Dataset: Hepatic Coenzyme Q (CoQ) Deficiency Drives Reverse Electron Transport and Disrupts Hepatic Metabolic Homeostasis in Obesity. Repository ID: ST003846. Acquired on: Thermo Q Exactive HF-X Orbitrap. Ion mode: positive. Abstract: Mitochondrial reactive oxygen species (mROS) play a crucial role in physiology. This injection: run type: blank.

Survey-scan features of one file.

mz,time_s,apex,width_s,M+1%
236.917,392,3.8e4,161,-
192.102,405,6.0e4,525,-
440.830,405,3.5e4,137,-
113.108,406,8.4e4,110,-
100.113,408,3.2e5,138,-
177.139,409,1.2e5,178,-
402.883,409,3.5e4,114,-
88.076,410,5.1e5,80,-
334.865,410,3.8e4,213,-
123.092,410,3.5e4,569,-
194.118,412,1.9e5,93,-
168.946,412,1.6e5,376,-
274.910,412,1.3e5,119,-
120.081,412,1.3e5,75,-
104.071,412,1.0e5,14,-
340.882,412,5.4e4,123,-
122.082,413,6.0e5,63,-
162.993,413,4.0e4,158,-
234.918,416,2.7e5,376,-
250.949,418,3.5e4,344,-
124.087,419,6.6e4,176,-
318.900,419,5.5e4,150,-
274.942,420,9.0e4,145,12
393.298,422,6.7e4,343,-
115.095,426,1.7e5,181,-
186.009,428,7.3e5,598,-
324.846,428,4.1e4,70,-
165.139,430,5.3e4,540,-
188.007,433,3.2e5,182,-
187.012,433,4.9e4,170,-
276.940,434,8.4e4,139,-
194.079,438,3.4e4,110,-
300.126,457,3.6e4,424,-
74.097,465,2.3e5,55,-
97.992,465,1.5e5,65,-
279.155,465,4.5e4,10,-
122.082,474,2.8e5,12,-
308.886,474,3.9e4,228,-
162.009,475,7.7e4,83,-
374.858,476,4.3e4,177,-
164.007,486,4.0e4,67,-
268.894,494,1.1e5,246,-
241.153,497,6.0e4,539,-
194.118,499,1.7e5,39,-
202.922,500,1.8e5,542,-
129.053,504,6.3e4,145,-
278.908,508,3.5e4,57,-
218.034,513,1.4e5,55,-
144.063,513,3.6e4,71,-
320.918,514,4.5e4,59,-
201.027,517,5.4e4,52,-
113.108,518,8.9e4,678,-
170.129,518,3.3e4,77,-
129.103,519,3.2e5,66,7
297.991,519,3.9e4,49,-
362.929,522,3.3e4,55,-
194.118,524,2.0e5,85,-
200.023,525,7.1e5,53,-
158.997,528,1.4e5,52,-
296.957,529,4.2e4,50,-
338.968,530,3.8e4,50,-
177.007,533,1.2e5,53,-
344.985,533,4.8e4,53,-
156.113,536,4.2e4,99,-
74.097,542,2.4e5,259,5
118.087,542,9.6e4,73,-
121.967,545,7.7e5,60,2
114.092,546,3.0e6,450,-
168.123,549,2.5e5,694,-
142.939,549,7.1e4,14,-
164.921,551,1.5e5,11,-
152.100,551,1.1e5,685,-
204.913,551,5.2e4,16,-
242.054,552,3.4e4,401,-
179.118,564,3.3e4,592,-
184.889,571,4.0e4,24,-
121.967,583,4.4e5,12,-
120.081,585,1.1e5,118,-
265.116,586,6.7e4,398,-
335.126,590,6.6e4,376,-
413.266,590,5.9e4,377,-
330.137,590,4.0e4,573,-
124.087,594,6.0e4,31,-
226.211,606,4.6e4,345,-
225.208,614,3.7e5,397,-
124.087,658,5.3e4,70,-
128.954,675,1.1e6,251,-
256.070,675,7.8e4,413,-
254.071,677,1.7e5,572,-
124.087,715,5.5e4,36,-
162.009,723,6.7e4,141,-
202.922,743,1.7e5,197,-
151.097,747,1.6e6,707,-
194.118,754,1.7e5,252,-
156.981,755,3.9e4,156,-
362.929,765,3.2e4,40,-
296.957,766,3.2e4,35,-
222.113,767,9.8e4,697,-
133.960,767,8.3e4,308,-
144.982,769,8.2e6,359,4
